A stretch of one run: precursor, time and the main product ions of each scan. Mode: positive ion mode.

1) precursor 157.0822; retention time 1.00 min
79.0183 65, 106.9905 107, 111.0819 42, 120.0230 59, 125.0076 185, 125.9545 61, 132.0263 69, 132.9520 42, 132.9801 59, 137.0280 63, 157.0820 1000

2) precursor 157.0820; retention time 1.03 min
74.9278 58, 100.0491 75, 106.9873 89, 115.9652 60, 116.9766 135, 125.0033 60, 132.0406 58, 146.9955 52, 154.0330 73, 157.0821 1000

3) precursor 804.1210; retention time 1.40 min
183.0992 1000, 184.1062 113, 185.1042 79, 222.0528 66, 237.8873 94, 314.1364 76, 315.0045 79, 391.0213 113, 435.0966 66, 478.3366 72, 524.0994 60, 530.7403 72, 548.4468 69, 594.3345 60, 624.8453 101, 644.0084 69, 692.8799 88, 700.8934 97, 703.4353 101, 704.9858 50, 738.5103 110, 740.2231 129, 745.9364 60

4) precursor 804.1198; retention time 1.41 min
183.0967 1000, 184.1013 311, 185.0825 66, 326.8548 106, 329.1994 70, 348.8707 142, 388.0842 86, 429.9662 73, 438.8534 60, 471.9094 83, 473.3372 79, 506.7709 86, 583.3953 83, 604.0331 76, 624.5382 109, 637.1909 109, 643.9290 169, 644.0100 79, 645.0233 53, 664.5281 106, 674.9522 56, 712.7916 56

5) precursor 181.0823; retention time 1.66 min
97.9664 76, 111.1135 48, 129.9799 76, 134.0910 76, 139.9636 50, 152.9474 39, 163.9323 37, 165.0612 37, 181.0827 1000

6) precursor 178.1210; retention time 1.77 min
104.9778 62, 119.0489 326, 120.0583 53, 131.0005 70, 134.9560 62, 136.0118 81, 146.0121 101, 146.0681 110, 159.9444 67, 172.9551 87, 178.1205 1000

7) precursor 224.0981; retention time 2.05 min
93.0676 296, 95.0864 437, 97.9696 338, 105.0681 352, 149.0240 296, 154.9229 507, 161.0935 493, 177.0535 310, 180.9825 310, 199.9988 253, 200.9798 465, 210.1401 451, 220.8729 296, 224.0973 1000

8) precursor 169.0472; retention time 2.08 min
84.9578 81, 86.9537 53, 109.0611 43, 111.0430 163, 112.8636 48, 123.1186 79, 126.0284 48, 126.9874 66, 141.0529 664, 142.0336 84, 142.9959 76, 146.9946 56, 147.9410 64, 148.0164 94, 151.0716 214, 151.0966 59, 155.0416 79, 160.0853 69, 164.0082 76, 166.0005 81, 166.1107 115, 167.0631 92, 169.0477 1000

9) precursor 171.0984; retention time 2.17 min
86.0967 44, 86.9583 39, 90.9796 54, 100.9831 39, 110.0669 37, 110.9700 39, 125.0991 96, 125.9593 36, 128.9804 44, 132.9549 42, 143.9948 33, 148.0168 117, 148.9865 62, 150.0168 73, 153.0691 49, 153.0906 73, 164.9806 46, 166.0106 52, 171.0974 1000

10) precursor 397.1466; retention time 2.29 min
74.9308 69, 115.0896 139, 125.9860 89, 163.0746 69, 167.0661 66, 185.0800 66, 198.1196 66, 199.1316 63, 208.0498 76, 219.0584 63, 233.0796 99, 234.0748 73, 235.0962 83, 236.0997 129, 239.0412 96, 239.1280 83, 240.0261 99, 253.9249 99, 255.1033 53, 259.0527 66, 280.1233 89, 307.0835 66, 318.9350 53, 324.0028 76, 330.1379 119, 332.0587 76, 356.0045 116, 356.8957 119, 363.0674 79, 397.1472 1000

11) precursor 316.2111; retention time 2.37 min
86.0945 48, 102.0907 420, 123.1148 83, 134.1013 58, 139.1368 75, 142.9456 66, 149.0568 143, 153.0907 48, 182.0569 54, 184.0507 54, 194.0529 64, 195.0095 79, 201.9257 66, 203.0400 66, 209.0663 50, 236.1358 62, 246.0545 48, 246.9533 35, 248.1315 58, 255.0957 41, 261.0207 68, 270.1326 39, 276.8431 48, 281.0116 35, 291.0884 79, 311.9048 48, 316.2137 1000

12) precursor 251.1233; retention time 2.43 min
118.0668 41, 148.0658 39, 158.0267 45, 177.0196 36, 179.0342 39, 206.1838 43, 211.0627 55, 229.0736 57, 251.1248 1000

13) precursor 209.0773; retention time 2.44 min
113.0612 83, 126.9871 78, 167.8988 58, 176.9766 43, 179.0644 111, 180.0318 43, 185.0228 71, 191.0216 76, 209.0772 1000

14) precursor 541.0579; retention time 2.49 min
116.0282 58, 133.8421 40, 156.0099 467, 261.1117 33, 270.0510 43, 271.0310 1000, 272.0338 192, 273.0256 107, 283.1163 61, 283.1503 37, 323.9849 39

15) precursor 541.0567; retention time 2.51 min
156.0107 167, 157.0085 54, 234.0833 32, 267.1469 41, 269.1658 55, 270.9386 32, 271.0299 1000, 271.0919 47, 272.0310 119, 273.0267 124, 281.1404 33, 370.0788 32, 379.0057 33, 392.0555 33, 465.5211 39, 472.0126 33

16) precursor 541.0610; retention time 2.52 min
141.0932 65, 147.0761 90, 156.0069 202, 157.0184 75, 158.0040 106, 169.0550 93, 201.0847 106, 207.0682 96, 249.1125 102, 267.0943 68, 269.1609 68, 271.0323 1000, 271.1571 68, 272.0390 335, 273.0213 115, 278.0205 75, 283.1506 295, 290.0136 71, 293.1115 102, 316.0440 78, 318.1203 71, 320.9940 78, 325.1248 84, 336.1733 65, 339.1473 65, 365.0070 62, 375.8981 71, 403.7879 115, 422.9792 78, 425.0418 84, 429.1079 78, 435.5027 78, 481.4525 124, 481.5424 90, 494.0373 99, 539.1527 99

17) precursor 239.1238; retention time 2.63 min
120.0668 43, 138.1302 49, 149.0932 99, 152.9283 43, 155.0653 52, 163.0736 39, 170.9742 43, 174.9768 52, 178.9293 54, 191.0386 58, 193.0114 39, 204.9434 37, 205.0468 65, 205.2068 45, 206.2435 60, 215.0672 58, 215.9175 49, 220.0925 36, 223.0111 47, 232.0118 37, 237.2737 30, 239.1250 1000

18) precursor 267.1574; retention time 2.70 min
95.0835 56, 131.9710 36, 133.0608 114, 145.1001 42, 169.0982 36, 178.0567 39, 180.9464 41, 203.8913 41, 208.0982 29, 210.0833 58, 213.1083 53, 227.2337 36, 245.0910 29, 248.0216 32, 249.0554 53, 262.2720 29, 267.1552 1000

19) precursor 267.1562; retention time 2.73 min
110.0579 41, 111.0766 27, 133.0851 43, 136.0437 89, 139.1031 31, 145.0701 53, 161.0999 53, 171.0709 33, 173.0938 31, 180.1423 23, 186.0702 33, 188.0954 58, 204.9389 33, 205.0975 35, 207.0989 60, 215.0099 31, 216.8058 26, 224.8823 23, 231.1378 35, 243.0525 23, 245.0262 31, 245.1152 37, 248.1377 50, 248.2774 37, 249.0626 26, 249.1097 177, 249.1497 53, 250.1488 51, 251.0146 39, 251.0750 39, 251.1212 23, 253.1461 34, 255.9988 46, 267.1566 1000

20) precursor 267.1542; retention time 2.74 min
157.0123 94, 162.0975 102, 163.0712 76, 167.1112 65, 183.0057 52, 189.0934 136, 193.0366 63, 203.0546 47, 217.0954 55, 219.0895 68, 221.1114 42, 232.1234 55, 233.1099 65, 234.0856 60, 242.9817 55, 248.1634 63, 249.1520 165, 249.9068 73, 265.1335 42, 267.1571 1000

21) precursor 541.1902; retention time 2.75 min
129.0690 99, 133.0944 114, 168.9853 87, 193.9979 66, 215.0952 111, 239.0577 126, 248.0637 87, 253.1006 66, 269.0421 75, 274.1058 81, 297.0376 81, 298.9814 99, 300.0592 75, 312.0479 102, 318.0253 66, 321.0331 72, 321.1109 75, 323.1441 84, 325.1897 69, 329.0824 130, 329.1302 72, 333.0570 69, 381.1655 163, 397.1396 78, 398.9537 75, 428.9459 69, 440.4977 84, 453.1725 75, 469.0573 66, 481.1962 72, 483.1661 66, 493.9239 75, 497.2449 90, 538.2730 81, 539.2831 69, 541.1866 1000

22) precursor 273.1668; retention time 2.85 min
84.0775 43, 85.0309 97, 113.0575 71, 125.0422 81, 153.0473 102, 158.0979 81, 163.0627 84, 165.0533 46, 174.9988 48, 176.1136 69, 180.0809 59, 191.1070 53, 191.1419 41, 207.0119 66, 217.0645 102, 224.0537 92, 246.0804 102, 254.0728 102, 256.0267 41, 256.9933 81, 263.1819 56, 264.0818 53, 273.1669 1000

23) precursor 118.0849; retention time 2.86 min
115.0531 136, 118.0861 1000

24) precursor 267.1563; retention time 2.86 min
89.0566 62, 97.9693 65, 99.0414 57, 115.0526 82, 128.0592 125, 129.0733 57, 133.0671 65, 144.0581 57, 146.0765 107, 149.0708 65, 155.0604 60, 157.0599 90, 158.0673 77, 159.0779 147, 161.0937 60, 166.0570 65, 167.0648 65, 169.0764 77, 171.0463 60, 172.0482 72, 173.0917 75, 185.0036 70, 189.0880 110, 194.0174 70, 202.0536 67, 206.0581 62, 207.0272 77, 209.1075 72, 218.0872 65, 231.1000 219, 249.0750 170, 249.1094 1000, 250.1152 259, 253.0555 62, 265.1428 112, 267.1566 469

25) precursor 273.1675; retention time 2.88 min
95.0473 68, 106.0471 51, 121.0996 70, 135.9738 63, 153.9370 82, 159.0220 48, 163.0075 80, 177.0921 60, 183.1002 41, 217.9797 48, 223.0940 116, 230.0003 58, 248.1046 72, 248.9359 68, 263.0743 94, 271.1743 46, 271.3260 82, 273.1644 1000

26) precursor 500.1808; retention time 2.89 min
89.0570 79, 97.0609 79, 123.0451 85, 128.0619 77, 133.0821 85, 153.0579 69, 155.0645 61, 156.0399 56, 181.0483 1000, 182.0531 71, 195.0983 71, 199.0582 82, 219.0332 82, 243.9459 61, 255.0416 69, 262.1133 56, 289.0721 95, 290.0689 82, 299.0058 71, 305.8786 74, 325.0763 93, 326.1051 114, 326.9868 82, 327.0483 69, 343.1252 95, 403.1363 77, 408.0576 93, 421.0098 90, 423.4002 87, 449.2541 66, 455.0169 61, 455.2563 61, 457.0895 71, 466.2267 58, 497.2342 71, 497.6816 87

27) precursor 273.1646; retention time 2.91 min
121.0829 90, 152.0490 115, 153.0688 81, 157.1046 68, 189.1111 87, 212.1378 65, 218.0718 102, 223.0566 99, 236.9052 68, 255.2256 68, 263.1053 111, 268.8784 71, 270.9720 74, 273.1639 1000

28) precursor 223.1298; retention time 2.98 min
125.0874 157, 131.1114 60, 135.0423 79, 146.9531 66, 149.1305 66, 159.0777 63, 165.0579 94, 165.0925 76, 178.1261 82, 182.1308 53, 182.9901 69, 198.9641 135, 203.8853 69, 205.1233 60, 206.0197 60, 209.0378 69, 221.0365 110, 223.1298 1000

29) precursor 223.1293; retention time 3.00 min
84.0802 83, 95.0795 54, 101.0222 49, 105.0310 83, 132.9561 54, 135.0441 73, 141.9574 54, 144.0899 78, 149.1374 44, 156.0622 91, 160.0745 86, 182.9849 70, 205.0748 78, 206.1546 49, 207.0529 96, 207.1393 75, 223.1308 1000

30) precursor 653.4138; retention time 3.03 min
75.0341 166, 87.0423 298, 89.0573 768, 133.0867 920, 177.1102 523, 208.9456 139, 239.1397 179, 275.9894 278, 318.9991 132, 327.2009 159, 340.9998 152, 345.0054 172, 351.0309 185, 353.1848 166, 354.1257 126, 367.2162 139, 390.1950 139, 397.2412 166, 408.9914 179, 421.1125 159, 423.1952 132, 483.0839 146, 521.8498 139, 525.0060 166, 528.9711 152, 533.9777 146, 538.1414 232, 543.1193 166, 591.1334 219, 602.0858 172, 612.0181 152, 635.3794 642, 636.3968 828, 649.9667 166, 651.1452 172, 653.4177 1000

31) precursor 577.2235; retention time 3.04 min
161.0586 31, 205.0844 35, 212.0256 47, 225.9646 34, 291.0089 39, 291.0357 52, 299.0570 39, 299.0863 30, 307.1050 34, 315.0303 36, 318.9926 28, 323.0364 28, 337.1105 39, 337.1610 26, 351.1815 34, 369.1441 36, 372.0474 44, 385.0497 28, 411.0077 35, 417.0596 40, 419.9926 36, 420.9224 35, 436.9994 35, 445.1931 55, 446.1175 26, 448.2406 52, 461.9612 42, 476.0359 58, 484.9298 40, 493.1513 31, 528.9845 28, 531.1830 46, 538.2405 34, 539.3663 32, 575.2056 44, 577.2270 1000

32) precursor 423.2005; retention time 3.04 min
140.0655 108, 163.0708 171, 167.0686 1000, 168.0695 144, 170.9205 111, 172.0774 93, 175.0748 72, 177.0899 72, 179.0662 165, 187.0764 93, 196.1070 78, 204.0803 72, 217.1034 78, 219.0981 123, 243.0574 102, 251.1219 99, 283.0912 96, 295.1415 114, 307.1282 90, 307.9016 99, 323.1207 84, 326.8756 75, 328.0353 72, 355.1613 75, 356.1617 90, 363.2005 111, 365.0758 96, 378.1271 93, 382.9762 96, 387.1681 162, 388.1858 81, 393.1808 126, 405.1844 105, 410.4919 93, 417.1080 84, 421.1679 135

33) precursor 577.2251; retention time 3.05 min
169.1290 79, 195.0721 53, 200.1449 82, 207.0632 103, 227.0550 55, 261.1059 60, 288.0299 77, 289.1021 50, 293.1349 62, 299.2496 50, 305.1299 55, 319.0946 60, 325.0593 74, 327.0181 74, 353.0372 50, 376.0917 58, 396.0206 84, 411.2553 62, 427.1486 72, 429.0004 62, 431.1024 62, 441.4616 72, 444.0615 79, 445.0236 79, 460.9707 55, 461.2168 72, 483.1269 89, 485.5171 110, 488.1070 55, 530.5270 53, 534.9165 58, 540.0519 72, 567.1125 55, 575.1887 82, 575.3134 60, 577.2200 1000

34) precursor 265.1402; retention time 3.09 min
93.0676 63, 111.0821 44, 118.9156 37, 119.0866 48, 125.0451 70, 128.0600 44, 146.0667 46, 158.9246 48, 171.0646 69, 173.0560 180, 174.0040 35, 181.0332 56, 190.0691 56, 197.1113 57, 201.0616 56, 205.0860 194, 207.0935 87, 209.0465 48, 209.1169 43, 211.0642 41, 224.0017 65, 227.0461 48, 228.9646 56, 232.1032 83, 240.8584 44, 243.0446 31, 243.0992 74, 244.0817 43, 248.1067 31, 249.1421 48, 252.1110 43, 257.1645 50, 265.1391 1000

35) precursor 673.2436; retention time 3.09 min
85.0266 71, 109.0281 49, 129.0553 47, 153.0537 61, 158.1189 49, 177.0570 54, 178.0623 40, 181.0162 74, 181.0484 1000, 197.0752 44, 199.0564 108, 218.0955 44, 222.0165 57, 225.0311 44, 251.0886 88, 283.0890 49, 295.1039 51, 297.0964 49, 325.0906 98, 331.0942 42, 343.0981 224, 355.1657 47, 361.1547 51, 377.1554 45, 378.9532 42, 384.9889 44, 387.0093 44, 431.1240 66, 433.1729 54, 457.1297 42, 468.1002 45, 489.8433 56, 549.4199 42, 615.1074 52, 654.3932 47, 671.2197 57

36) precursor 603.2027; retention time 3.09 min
181.0481 75, 183.0661 61, 206.0511 45, 206.0911 38, 227.0664 61, 245.0688 49, 262.0433 51, 263.0787 42, 267.1543 57, 273.1375 40, 281.1542 40, 301.0291 45, 305.1407 49, 308.9752 56, 323.1508 59, 340.1909 47, 351.1211 44, 359.1399 56, 370.8179 40, 401.1327 38, 409.0444 49, 415.1575 101, 416.1597 59, 417.1673 64, 421.0240 57, 441.1586 56, 448.1302 40, 450.6544 61, 454.1431 71, 455.1155 52, 462.9622 92, 487.0156 59, 492.5412 68, 510.9138 54, 552.2449 40, 603.2026 1000

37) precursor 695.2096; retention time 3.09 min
90.0592 84, 133.0842 136, 175.0949 81, 177.1106 106, 207.0630 61, 221.1456 114, 224.9859 70, 233.0724 61, 260.0267 84, 261.0299 61, 271.0940 72, 283.0797 103, 287.9955 114, 303.0532 72, 311.2032 67, 339.0487 64, 365.1400 72, 369.0502 70, 374.9744 86, 425.0161 89, 455.2315 70, 469.0770 59, 479.9111 89, 489.1582 86, 494.0197 67, 540.1542 72, 549.1586 938, 550.1580 100, 550.5876 78, 551.1704 95, 581.0717 67, 597.1368 56, 679.4172 340, 680.4130 106, 692.2267 75, 695.2175 1000

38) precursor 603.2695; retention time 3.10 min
209.0480 51, 227.0574 176, 245.0683 294, 263.0800 452, 264.0833 42, 415.1637 1000, 416.1662 152, 433.1702 49

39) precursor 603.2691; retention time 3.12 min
209.0489 60, 227.0587 196, 245.0695 310, 263.0789 367, 264.0841 44, 415.1635 1000, 416.1665 315, 417.1638 43, 419.1534 34, 433.1760 48

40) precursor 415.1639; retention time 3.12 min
151.0772 29, 153.0210 42, 171.0235 48, 172.0360 34, 189.0421 37, 209.0482 146, 227.0596 311, 228.0569 38, 245.0686 615, 246.0710 70, 263.0779 929, 264.0890 69, 281.0954 40, 319.1191 36, 367.2362 31, 415.1611 1000

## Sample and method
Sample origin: Homo sapiens
Mass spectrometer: maXis impact HD
Method: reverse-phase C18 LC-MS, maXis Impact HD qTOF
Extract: 90% ethanol-water
Material: stool (fecal swab)
Study: American Gut Phase 1 - Metabolomics
MassIVE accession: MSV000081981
